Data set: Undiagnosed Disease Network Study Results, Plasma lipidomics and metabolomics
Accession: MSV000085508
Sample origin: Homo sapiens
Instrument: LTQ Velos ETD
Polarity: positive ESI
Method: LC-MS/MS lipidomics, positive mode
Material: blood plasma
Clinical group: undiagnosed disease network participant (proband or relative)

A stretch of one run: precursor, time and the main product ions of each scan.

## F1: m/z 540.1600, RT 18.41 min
peaks <- data.frame(mz = c(147.0653, 149.0446, 149.0621, 151.0412, 281.0502, 282.0506, 283.0478, 284.0483, 285.0449, 301.0586, 302.0589, 303.0556, 343.0150, 345.0123, 346.9722, 417.0341, 418.0337, 419.0315),
  intensity = c(23, 39, 23, 29, 34, 21, 100, 38, 41, 45, 15, 16, 14, 14, 12, 25, 21, 69))

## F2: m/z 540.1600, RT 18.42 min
peaks <- data.frame(mz = c(281.0685, 282.0921, 283.0879, 284.0790, 285.0442, 301.0156, 506.3713, 507.0848, 522.2750, 523.1129),
  intensity = c(3, 4, 16, 5, 6, 2, 4, 49, 9, 100))

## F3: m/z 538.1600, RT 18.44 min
peaks <- data.frame(mz = c(147.0653, 149.0445, 149.0619, 151.0412, 221.0837, 223.0654, 281.0505, 282.0510, 283.0476, 299.0608, 300.0613, 301.0583, 328.9627, 343.0145, 346.9741, 415.0368, 416.0379, 417.0336),
  intensity = c(35, 55, 10, 16, 16, 12, 87, 40, 100, 40, 18, 45, 18, 24, 13, 11, 9, 76))

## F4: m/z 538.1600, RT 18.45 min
peaks <- data.frame(mz = c(281.1328, 282.0179, 283.0503, 298.8580, 301.0634, 504.0808, 505.0321, 521.0153, 521.6451),
  intensity = c(11, 5, 17, 2, 2, 2, 44, 100, 3))

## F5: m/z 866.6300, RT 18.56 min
peaks <- data.frame(mz = c(281.1067, 283.0048, 343.0345, 354.9591, 355.9131, 356.9318, 431.0281, 502.9689, 505.0928, 579.0752, 807.0397, 808.4618, 809.3482, 816.3428, 817.1600, 831.0633),
  intensity = c(3, 2, 2, 11, 4, 7, 2, 3, 4, 3, 4, 100, 3, 6, 24, 8))

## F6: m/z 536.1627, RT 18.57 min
peaks <- data.frame(mz = c(147.0652, 149.0445, 167.0552, 207.0320, 221.0838, 223.0632, 225.0429, 239.0945, 281.0505, 299.0608, 326.9648, 341.0171, 344.9754, 355.0690, 359.0280, 415.0357),
  intensity = c(24, 36, 3, 2, 14, 9, 3, 2, 100, 42, 15, 15, 11, 3, 6, 37))

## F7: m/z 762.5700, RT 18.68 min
peaks <- data.frame(mz = c(124.9994, 184.0728, 185.0764, 186.0772, 187.0808),
  intensity = c(4, 100, 45, 45, 10))

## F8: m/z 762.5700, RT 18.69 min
peaks <- data.frame(mz = c(183.9932, 185.0160, 186.0136, 187.0195),
  intensity = c(100, 44, 43, 12))

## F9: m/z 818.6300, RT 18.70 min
peaks <- data.frame(mz = c(184.0235, 531.7807, 759.4005, 760.5323, 780.5175, 781.4993),
  intensity = c(100, 3, 6, 45, 23, 6))

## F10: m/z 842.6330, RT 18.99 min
peaks <- data.frame(mz = c(91.0696, 107.8554, 115.9807, 146.9812, 156.8804, 184.0726, 250.7832, 261.2184, 313.8989, 422.3592, 659.4988, 681.0829),
  intensity = c(5, 8, 7, 34, 7, 100, 7, 7, 7, 6, 62, 7))

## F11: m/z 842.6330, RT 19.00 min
peaks <- data.frame(mz = c(184.0475, 502.3961, 657.5569, 659.4037, 783.3820, 784.5482, 801.4754, 807.5480),
  intensity = c(12, 2, 3, 9, 92, 100, 2, 2))

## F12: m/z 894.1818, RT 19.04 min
peaks <- data.frame(mz = c(147.0652, 149.0444, 207.0309, 221.0837, 225.0432, 239.0949, 281.0505, 299.0607, 326.9640, 341.0155, 400.9836, 460.9500, 475.0046, 534.9691, 594.9359, 608.9879, 668.9537, 683.0075),
  intensity = c(35, 63, 5, 39, 11, 6, 21, 8, 8, 7, 16, 31, 7, 50, 64, 12, 100, 5))
